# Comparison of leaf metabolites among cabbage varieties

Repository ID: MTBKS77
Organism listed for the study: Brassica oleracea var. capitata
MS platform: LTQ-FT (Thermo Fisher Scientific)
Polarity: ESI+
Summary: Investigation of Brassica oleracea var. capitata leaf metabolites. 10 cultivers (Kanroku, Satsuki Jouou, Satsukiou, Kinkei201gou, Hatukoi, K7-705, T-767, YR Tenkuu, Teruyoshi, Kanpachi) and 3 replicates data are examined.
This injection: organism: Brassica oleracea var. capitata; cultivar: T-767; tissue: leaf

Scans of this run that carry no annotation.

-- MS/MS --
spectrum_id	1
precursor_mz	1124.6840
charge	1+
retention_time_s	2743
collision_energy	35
994.5505 <5>
995.6204 <7>
1037.6460 <3>
1038.6168 <4>
1065.6628 <78>
1066.6444 <100>
1095.5938 <3>
1096.7043 <4>
1105.7034 <19>
1106.6643 <25>

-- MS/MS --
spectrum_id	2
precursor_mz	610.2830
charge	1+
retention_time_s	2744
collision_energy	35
174.1920 <2>
195.1203 <14>
224.2071 <3>
236.2366 <6>
365.2704 <10>
366.3303 <4>
368.0914 <12>
369.2413 <2>
380.3276 <2>
397.2518 <85>
398.2778 <27>
434.2443 <2>
436.2464 <11>
437.2863 <4>
448.2205 <100>
449.2021 <27>
577.2922 <21>
578.4012 <11>
591.2391 <3>
592.2094 <3>

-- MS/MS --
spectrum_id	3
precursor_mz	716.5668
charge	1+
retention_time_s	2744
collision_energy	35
428.9667 <5>
439.1851 <5>
444.9269 <2>
519.3995 <2>
536.5739 <9>
554.4752 <100>
618.7588 <3>
698.3568 <7>

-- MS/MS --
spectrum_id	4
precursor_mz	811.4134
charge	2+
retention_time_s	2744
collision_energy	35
308.2205 <3>
666.2153 <13>
679.8074 <23>
680.5829 <43>
722.7004 <10>
723.4487 <4>
728.1530 <4>
736.6161 <100>
737.4697 <24>
780.2458 <2>
788.1273 <15>
788.8740 <6>
793.1911 <5>
793.9731 <4>
801.7816 <6>
994.4756 <3>
995.4581 <3>
1065.5319 <7>
1066.5032 <6>
1067.5956 <3>
1164.5419 <15>
1165.5503 <13>
1166.6189 <4>
1221.6853 <6>
1222.5667 <6>
1223.5684 <3>

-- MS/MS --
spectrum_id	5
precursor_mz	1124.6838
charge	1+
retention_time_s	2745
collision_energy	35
994.5592 <4>
995.6404 <7>
1038.5939 <3>
1065.6265 <44>
1066.6680 <100>
1067.5853 <2>
1095.7068 <2>
1096.6259 <3>
1105.6315 <8>
1106.6187 <24>

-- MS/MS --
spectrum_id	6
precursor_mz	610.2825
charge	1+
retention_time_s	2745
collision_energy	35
174.2229 <2>
195.0648 <13>
224.1954 <3>
236.2057 <8>
336.0673 <2>
348.2595 <2>
365.2455 <11>
366.1999 <5>
368.2264 <11>
369.2330 <3>
397.2705 <100>
398.2630 <20>
434.2475 <2>
436.0847 <14>
437.0917 <3>
448.2621 <96>
449.2592 <21>
577.2770 <20>
578.2822 <9>
592.3044 <3>

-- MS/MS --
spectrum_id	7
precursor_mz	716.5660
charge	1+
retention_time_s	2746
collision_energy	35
370.8923 <2>
429.0557 <6>
439.3401 <4>
476.0472 <2>
503.4240 <3>
519.2644 <7>
536.4920 <7>
554.3700 <100>
555.5225 <3>

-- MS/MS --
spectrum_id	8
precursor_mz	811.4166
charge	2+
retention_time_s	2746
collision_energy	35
308.2814 <3>
666.1584 <13>
680.0833 <47>
681.0192 <10>
722.4225 <8>
723.0670 <6>
728.0958 <4>
736.6423 <100>
737.5327 <13>
787.8380 <8>
788.5271 <13>
793.1419 <5>
793.8751 <3>
801.7912 <6>
994.4504 <3>
995.4416 <2>
1065.4949 <8>
1066.4924 <5>
1164.5885 <17>
1165.6064 <8>
1166.5623 <3>
1221.6058 <6>
1222.5863 <5>
1223.6603 <2>

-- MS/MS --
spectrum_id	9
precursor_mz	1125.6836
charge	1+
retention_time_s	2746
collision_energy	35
864.5226 <2>
995.6595 <7>
996.6069 <8>
1038.5696 <4>
1039.6224 <4>
1065.8967 <12>
1066.7693 <100>
1067.6740 <97>
1096.7198 <3>
1097.6536 <4>
1106.5636 <21>
1107.6163 <29>

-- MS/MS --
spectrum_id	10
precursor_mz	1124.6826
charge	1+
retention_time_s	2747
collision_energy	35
994.5996 <5>
995.6301 <7>
1037.6527 <2>
1038.5898 <3>
1065.6466 <44>
1066.6250 <100>
1096.6436 <4>
1105.6455 <8>
1106.6503 <23>

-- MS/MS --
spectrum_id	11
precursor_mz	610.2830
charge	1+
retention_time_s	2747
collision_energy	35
195.2015 <15>
236.1565 <9>
336.2838 <2>
365.3024 <12>
366.3489 <5>
368.1490 <11>
369.2483 <3>
380.2839 <2>
397.2417 <100>
398.2540 <29>
404.2899 <2>
413.2808 <2>
434.1854 <3>
436.1054 <14>
437.1984 <3>
448.2180 <99>
449.2160 <28>
577.2944 <24>
578.3272 <10>
591.2614 <2>
592.1888 <3>

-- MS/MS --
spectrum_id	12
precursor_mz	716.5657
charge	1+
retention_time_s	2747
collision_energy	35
341.1560 <2>
428.9765 <4>
439.1392 <4>
536.5406 <12>
554.3241 <100>
618.5832 <2>
697.8926 <3>
699.2261 <3>

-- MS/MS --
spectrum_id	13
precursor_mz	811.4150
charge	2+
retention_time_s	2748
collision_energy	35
456.1382 <2>
666.2510 <15>
667.0924 <3>
671.5490 <3>
680.2169 <47>
681.0105 <14>
722.2753 <4>
723.0565 <10>
727.8460 <5>
736.7388 <100>
737.4555 <29>
788.4212 <20>
789.4935 <5>
793.6685 <7>
794.4703 <3>
802.1730 <5>
994.4438 <2>
995.5771 <3>
1065.5161 <6>
1066.5990 <7>
1164.4984 <14>
1165.5740 <19>
1166.5878 <4>
1221.6548 <5>
1222.6272 <7>
1223.5739 <3>
1359.6447 <3>

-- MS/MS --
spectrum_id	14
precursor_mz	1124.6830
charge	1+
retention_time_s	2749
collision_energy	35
863.5414 <3>
898.5178 <2>
994.5448 <7>
995.6127 <6>
1037.6260 <3>
1038.6609 <4>
1065.6321 <93>
1066.6174 <100>
1095.6439 <4>
1096.6616 <4>
1105.6875 <22>
1106.6495 <25>

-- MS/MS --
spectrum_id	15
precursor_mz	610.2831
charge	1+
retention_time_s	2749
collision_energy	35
174.1532 <3>
195.1964 <16>
224.2223 <3>
236.1476 <7>
365.2642 <11>
366.2220 <5>
368.1628 <12>
369.2599 <3>
397.2188 <100>
398.2416 <33>
413.3367 <3>
434.2441 <3>
436.1503 <15>
437.2565 <5>
448.2222 <98>
449.2313 <25>
577.2957 <22>
578.2892 <11>
591.3022 <2>
592.3215 <3>

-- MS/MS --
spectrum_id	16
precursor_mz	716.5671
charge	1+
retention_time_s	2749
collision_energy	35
241.1528 <2>
355.2370 <4>
439.2336 <3>
444.6597 <3>
519.2434 <4>
536.5247 <6>
554.3813 <100>
698.7020 <10>

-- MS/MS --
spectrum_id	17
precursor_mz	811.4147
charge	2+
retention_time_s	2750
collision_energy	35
308.2908 <3>
456.1401 <2>
666.1340 <13>
666.9952 <3>
671.1640 <2>
680.1321 <51>
680.9562 <10>
722.6735 <14>
723.5201 <4>
727.6939 <4>
728.5104 <3>
736.6268 <100>
737.4684 <22>
788.1522 <20>
788.9267 <7>
793.5754 <8>
801.7468 <6>
994.3919 <5>
995.5731 <2>
1065.4910 <7>
1066.4629 <6>
1164.5927 <16>
1165.5637 <13>
1166.6013 <4>
1221.5955 <8>
1222.5537 <7>
1223.6249 <2>

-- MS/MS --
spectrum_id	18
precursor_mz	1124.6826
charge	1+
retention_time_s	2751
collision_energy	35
863.5767 <2>
864.5082 <2>
994.6042 <6>
995.6332 <7>
1037.6963 <4>
1038.6309 <3>
1065.6941 <97>
1066.6538 <100>
1095.5784 <3>
1096.6052 <4>
1105.6848 <21>
1106.6528 <26>

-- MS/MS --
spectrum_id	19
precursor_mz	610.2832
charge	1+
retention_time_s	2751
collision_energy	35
174.2107 <2>
195.1219 <15>
224.1497 <2>
236.1912 <7>
365.2895 <12>
366.2458 <5>
368.2267 <10>
397.2334 <96>
398.2886 <25>
434.1587 <2>
436.2227 <14>
437.2051 <3>
448.2308 <100>
449.3017 <22>
577.2922 <22>
578.3841 <10>
591.4757 <3>
592.3106 <3>

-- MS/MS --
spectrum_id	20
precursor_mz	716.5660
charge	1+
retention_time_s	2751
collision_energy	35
340.9689 <2>
371.1476 <2>
439.1854 <3>
517.4157 <2>
536.5021 <11>
554.4167 <100>
684.4312 <2>
698.3470 <5>

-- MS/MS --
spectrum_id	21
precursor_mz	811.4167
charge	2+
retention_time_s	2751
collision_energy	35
308.2543 <3>
666.1655 <16>
666.9498 <4>
679.7837 <18>
680.5091 <37>
722.3173 <4>
722.9249 <8>
723.5729 <4>
727.7319 <4>
728.6754 <2>
736.6395 <100>
737.5255 <26>
780.0953 <2>
787.8020 <6>
788.4781 <17>
793.1935 <8>
793.9093 <5>
794.5869 <2>
801.7318 <5>
994.3774 <2>
1065.3516 <5>
1066.4965 <6>
1164.5439 <16>
1165.5953 <14>
1166.6489 <5>
1221.4944 <6>
1222.6299 <5>
1223.6273 <2>

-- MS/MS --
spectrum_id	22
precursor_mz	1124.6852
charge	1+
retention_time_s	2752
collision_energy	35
863.5372 <3>
994.6052 <7>
995.6510 <6>
1037.6663 <3>
1038.6583 <4>
1065.6315 <91>
1066.6199 <100>
1095.6357 <3>
1096.6235 <4>
1105.6289 <21>
1106.6311 <26>

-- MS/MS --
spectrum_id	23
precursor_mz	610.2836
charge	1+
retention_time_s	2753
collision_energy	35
174.1287 <3>
192.0927 <2>
195.0762 <16>
224.2417 <4>
236.1789 <7>
237.1566 <2>
348.3160 <2>
365.2526 <12>
366.3692 <5>
368.1761 <13>
369.2407 <3>
397.2048 <100>
398.2161 <37>
434.2576 <3>
436.1710 <13>
437.2779 <5>
448.2064 <99>
449.2371 <31>
577.2914 <19>
578.2858 <12>
591.3167 <2>
592.2795 <3>
593.1476 <2>

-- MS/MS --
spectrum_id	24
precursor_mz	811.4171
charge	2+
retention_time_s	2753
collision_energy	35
308.0998 <2>
665.7971 <7>
666.5640 <7>
679.8347 <22>
680.5270 <32>
722.6476 <14>
727.7827 <5>
728.6769 <3>
736.6440 <100>
737.4862 <22>
788.1509 <20>
789.2315 <4>
793.2720 <8>
794.0626 <5>
801.8713 <6>
994.5815 <3>
1065.5144 <6>
1066.3936 <5>
1164.5851 <14>
1165.6235 <12>
1166.5422 <2>
1221.6042 <6>
1222.6045 <7>

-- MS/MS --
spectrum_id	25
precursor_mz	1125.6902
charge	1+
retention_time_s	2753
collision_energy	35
995.5691 <5>
996.5535 <8>
1038.7090 <2>
1039.7373 <3>
1066.5710 <67>
1067.6204 <100>
1096.6613 <3>
1097.7249 <3>
1106.6234 <14>
1107.6787 <26>

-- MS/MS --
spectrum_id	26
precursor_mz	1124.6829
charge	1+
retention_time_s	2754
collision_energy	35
994.5382 <5>
995.6195 <7>
1038.6765 <4>
1065.6453 <64>
1066.6285 <100>
1067.6979 <2>
1095.5854 <3>
1096.8099 <3>
1105.7148 <16>
1106.6500 <23>

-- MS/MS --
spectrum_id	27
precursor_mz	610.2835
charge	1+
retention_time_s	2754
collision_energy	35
195.0597 <16>
224.2253 <2>
236.2395 <7>
365.2010 <12>
366.2545 <6>
368.1558 <10>
369.2156 <3>
397.3011 <97>
398.2596 <30>
413.2047 <3>
434.2809 <3>
436.1466 <12>
437.1365 <4>
448.2195 <100>
449.2516 <35>
577.2983 <23>
578.2583 <10>
592.2733 <4>

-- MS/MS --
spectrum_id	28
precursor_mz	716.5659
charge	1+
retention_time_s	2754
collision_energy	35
371.1642 <3>
536.4788 <8>
554.3581 <100>
604.4746 <2>
618.2945 <2>
656.6470 <3>
698.6399 <5>
699.3466 <2>

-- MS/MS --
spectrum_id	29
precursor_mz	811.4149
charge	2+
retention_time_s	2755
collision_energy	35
308.2811 <3>
456.2054 <2>
666.1648 <11>
667.0557 <3>
680.1068 <50>
680.9871 <11>
722.6810 <13>
723.5248 <2>
727.6230 <4>
728.3819 <2>
736.6298 <100>
737.4865 <23>
787.8229 <12>
788.5965 <14>
793.0330 <6>
793.8583 <6>
802.0723 <4>
994.3884 <4>
995.4487 <2>
1065.4487 <9>
1066.4752 <3>
1164.5310 <14>
1165.6061 <14>
1166.6274 <3>
1221.5839 <7>
1222.6355 <6>

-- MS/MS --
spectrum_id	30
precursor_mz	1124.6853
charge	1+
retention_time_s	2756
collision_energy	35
863.4519 <3>
994.5852 <7>
995.6602 <7>
1037.6765 <4>
1038.6716 <4>
1065.6621 <100>
1066.6448 <89>
1095.5859 <3>
1096.6383 <4>
1105.6753 <23>
1106.6420 <23>

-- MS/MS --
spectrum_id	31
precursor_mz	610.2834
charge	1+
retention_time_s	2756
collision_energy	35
174.2055 <3>
195.1521 <15>
224.1662 <2>
236.1576 <7>
365.2379 <11>
366.2397 <4>
368.1674 <11>
369.2638 <3>
397.2723 <95>
398.2874 <28>
434.3153 <2>
436.1437 <16>
437.2180 <3>
448.2225 <100>
449.2099 <25>
577.3034 <25>
578.2551 <9>
592.2919 <4>

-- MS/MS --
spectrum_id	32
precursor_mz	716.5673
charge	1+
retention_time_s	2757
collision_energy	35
341.0280 <2>
375.8439 <4>
429.0568 <2>
488.4364 <2>
503.0533 <3>
536.3774 <8>
554.4050 <100>
684.6705 <3>

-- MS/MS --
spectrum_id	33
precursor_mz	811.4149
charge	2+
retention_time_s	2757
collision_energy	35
308.3221 <3>
456.1997 <2>
538.3104 <2>
666.0859 <13>
666.9708 <3>
679.7952 <23>
680.5298 <34>
722.6205 <13>
727.3242 <2>
728.1367 <4>
736.6133 <100>
737.4427 <18>
788.1485 <18>
789.0463 <4>
793.3138 <7>
794.1398 <4>
801.8022 <4>
994.4549 <5>
1065.5032 <6>
1066.4403 <5>
1164.5372 <15>
1165.5420 <13>
1166.4851 <4>
1221.6707 <6>
1222.6025 <5>
1223.6438 <2>

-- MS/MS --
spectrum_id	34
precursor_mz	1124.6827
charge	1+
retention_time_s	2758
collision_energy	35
864.5989 <2>
994.5767 <6>
995.6646 <7>
1037.7864 <2>
1038.6506 <4>
1065.7808 <77>
1066.6833 <100>
1095.6023 <2>
1096.6733 <4>
1105.6415 <16>
1106.6040 <28>

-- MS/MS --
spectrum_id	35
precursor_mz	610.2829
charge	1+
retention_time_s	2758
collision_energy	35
174.1904 <2>
192.2021 <2>
195.1691 <14>
236.1911 <7>
365.3012 <12>
366.3309 <4>
368.1383 <12>
369.1870 <3>
397.2496 <95>
398.3432 <26>
434.3223 <2>
436.1437 <14>
437.2537 <3>
448.1920 <100>
449.2076 <25>
577.2661 <22>
578.3900 <8>
592.2908 <3>

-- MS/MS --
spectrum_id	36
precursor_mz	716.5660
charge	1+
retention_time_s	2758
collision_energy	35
266.9506 <2>
341.0156 <3>
371.1766 <3>
429.0192 <15>
434.4835 <2>
488.9528 <3>
518.5095 <6>
519.3496 <5>
536.5969 <18>
549.2101 <2>
554.4651 <100>
575.4089 <3>
589.5262 <3>
599.1167 <6>
638.3989 <3>
685.2819 <5>
698.0172 <8>

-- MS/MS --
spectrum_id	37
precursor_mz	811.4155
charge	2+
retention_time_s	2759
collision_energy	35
308.2672 <3>
666.2567 <15>
666.9937 <4>
671.6484 <3>
679.7588 <15>
680.5559 <60>
722.7530 <20>
723.6003 <5>
728.1647 <6>
736.4184 <52>
737.0983 <100>
738.0119 <7>
780.3631 <3>
788.2443 <22>
788.9694 <7>
793.4874 <12>
794.4298 <5>
801.8984 <5>
994.5096 <5>
995.4713 <4>
1065.4766 <7>
1066.5492 <10>
1164.5864 <15>
1165.5812 <20>
1166.5999 <7>
1221.4136 <3>
1222.6716 <9>
1223.6095 <3>

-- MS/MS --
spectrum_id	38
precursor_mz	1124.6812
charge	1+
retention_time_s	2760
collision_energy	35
863.5160 <3>
864.5958 <2>
994.6140 <7>
995.6289 <6>
1037.7734 <3>
1038.6639 <3>
1065.7102 <92>
1066.6433 <100>
1095.6431 <3>
1096.7286 <3>
1105.6523 <20>
1106.6312 <26>

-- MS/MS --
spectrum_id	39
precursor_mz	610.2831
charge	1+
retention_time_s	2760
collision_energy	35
174.1069 <2>
195.1120 <15>
224.1775 <4>
236.2152 <8>
365.2431 <11>
366.2645 <5>
368.2784 <10>
369.1789 <3>
397.2421 <99>
398.2578 <24>
434.3407 <3>
436.1420 <16>
437.2531 <3>
448.2628 <100>
449.3672 <21>
577.2664 <22>
578.3452 <8>
592.2495 <4>

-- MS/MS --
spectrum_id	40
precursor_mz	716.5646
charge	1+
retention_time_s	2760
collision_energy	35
281.1770 <2>
340.8581 <6>
355.1294 <3>
370.7354 <4>
428.9841 <11>
444.5032 <7>
445.1575 <2>
536.4623 <8>
554.4457 <100>
618.4498 <5>
675.3305 <4>
680.8295 <2>

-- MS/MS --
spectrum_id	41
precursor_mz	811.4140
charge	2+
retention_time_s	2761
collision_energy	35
308.2805 <2>
456.2540 <2>
666.1929 <9>
667.0060 <4>
671.7461 <3>
680.1865 <43>
681.0938 <12>
722.4966 <7>
723.1306 <13>
728.6268 <5>
736.7463 <100>
737.5128 <20>
788.2200 <22>
788.9384 <6>
793.7692 <10>
994.4808 <3>
995.4786 <3>
1065.5066 <8>
1066.5021 <5>
1067.4032 <2>
1164.4314 <9>
1165.4902 <18>
1166.7533 <7>
1221.4917 <3>
1222.5903 <8>
1223.5515 <3>

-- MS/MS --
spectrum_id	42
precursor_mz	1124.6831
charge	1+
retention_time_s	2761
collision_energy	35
863.4651 <3>
994.5537 <8>
995.6161 <6>
1037.6558 <3>
1038.6572 <4>
1065.6287 <100>
1066.6005 <94>
1095.6611 <3>
1096.6879 <3>
1105.6403 <25>
1106.6588 <25>

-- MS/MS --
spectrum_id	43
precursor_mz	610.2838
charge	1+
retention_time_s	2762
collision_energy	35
174.1211 <3>
192.1387 <2>
195.1283 <16>
224.1920 <3>
236.1492 <9>
365.2858 <13>
366.3537 <4>
368.1816 <11>
369.2047 <3>
397.2458 <100>
398.3733 <30>
434.2059 <3>
436.1917 <15>
437.2616 <3>
448.2145 <96>
449.2596 <28>
577.2943 <22>
578.3638 <12>
591.1640 <3>
592.4011 <5>

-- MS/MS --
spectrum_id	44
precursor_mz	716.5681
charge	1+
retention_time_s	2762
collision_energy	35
341.0836 <2>
355.1217 <4>
371.2089 <2>
428.9200 <6>
444.8303 <2>
536.3604 <6>
540.4359 <4>
554.3166 <100>
575.5801 <4>
618.4432 <7>
698.9130 <4>
699.7255 <2>

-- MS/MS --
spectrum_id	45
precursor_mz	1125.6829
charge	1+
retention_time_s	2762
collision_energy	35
995.5791 <9>
996.6847 <9>
1038.5460 <4>
1039.7637 <3>
1066.0354 <17>
1066.8016 <100>
1067.6812 <96>
1096.6240 <4>
1097.6614 <4>
1106.6715 <22>
1107.6628 <32>

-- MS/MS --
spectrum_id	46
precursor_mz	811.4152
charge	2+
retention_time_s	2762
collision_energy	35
308.2465 <3>
439.2200 <2>
456.2233 <2>
666.1958 <14>
667.0019 <3>
680.1575 <48>
680.9599 <13>
722.8133 <15>
723.5795 <3>
728.0473 <7>
736.6539 <100>
737.4953 <28>
787.9069 <7>
788.7419 <22>
793.2556 <8>
794.1259 <7>
801.8150 <5>
995.3481 <4>
1065.4570 <5>
1066.4213 <6>
1067.3325 <2>
1164.5642 <14>
1165.5872 <16>
1166.5858 <5>
1221.6604 <5>
1222.5500 <6>

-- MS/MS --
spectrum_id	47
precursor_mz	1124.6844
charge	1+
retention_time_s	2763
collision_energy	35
863.4640 <3>
864.5782 <2>
994.5798 <7>
995.6365 <7>
1037.6371 <4>
1038.6604 <3>
1065.6686 <100>
1066.6519 <89>
1095.6730 <4>
1096.6492 <3>
1105.7020 <23>
1106.6469 <24>

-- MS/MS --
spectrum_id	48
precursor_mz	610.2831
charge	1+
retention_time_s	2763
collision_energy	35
195.0601 <14>
224.2634 <2>
236.2561 <6>
336.2581 <3>
365.2216 <11>
366.1476 <4>
368.1946 <11>
369.2334 <3>
397.2457 <100>
398.2366 <26>
413.2829 <2>
434.2073 <4>
436.1519 <14>
437.3101 <3>
448.2277 <100>
449.2141 <27>
577.2681 <23>
578.3002 <10>
591.2756 <2>
592.2418 <4>

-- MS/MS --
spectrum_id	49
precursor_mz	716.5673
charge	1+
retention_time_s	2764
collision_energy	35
251.0914 <4>
267.1837 <5>
341.0830 <4>
351.2852 <3>
355.0457 <2>
370.9539 <5>
374.0428 <3>
381.3920 <3>
429.0261 <18>
491.4075 <2>
503.4182 <2>
519.4966 <3>
536.5431 <13>
554.4261 <100>
590.5596 <2>
604.3581 <3>
642.3984 <3>
662.3840 <5>
689.3501 <2>
698.4138 <5>

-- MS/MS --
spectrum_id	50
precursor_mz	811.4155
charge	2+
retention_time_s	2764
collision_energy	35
665.7302 <4>
666.5957 <15>
680.1730 <44>
681.0790 <16>
722.8918 <16>
727.7318 <4>
728.4623 <4>
736.7127 <100>
737.5493 <33>
764.3093 <2>
780.3488 <3>
788.2888 <16>
788.9663 <4>
789.5817 <2>
793.2499 <6>
794.0035 <5>
802.0332 <5>
994.4315 <3>
995.5185 <4>
1065.5902 <5>
1066.5610 <6>
1164.5178 <10>
1165.5466 <14>
1166.5989 <6>
1221.6625 <5>
1222.5814 <7>
1223.4822 <3>

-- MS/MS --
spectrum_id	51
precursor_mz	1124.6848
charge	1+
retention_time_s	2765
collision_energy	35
994.6272 <6>
995.5933 <6>
1037.6284 <2>
1038.6519 <4>
1065.6295 <58>
1066.6124 <100>
1095.5731 <2>
1096.6606 <4>
1105.6545 <12>
1106.6299 <26>
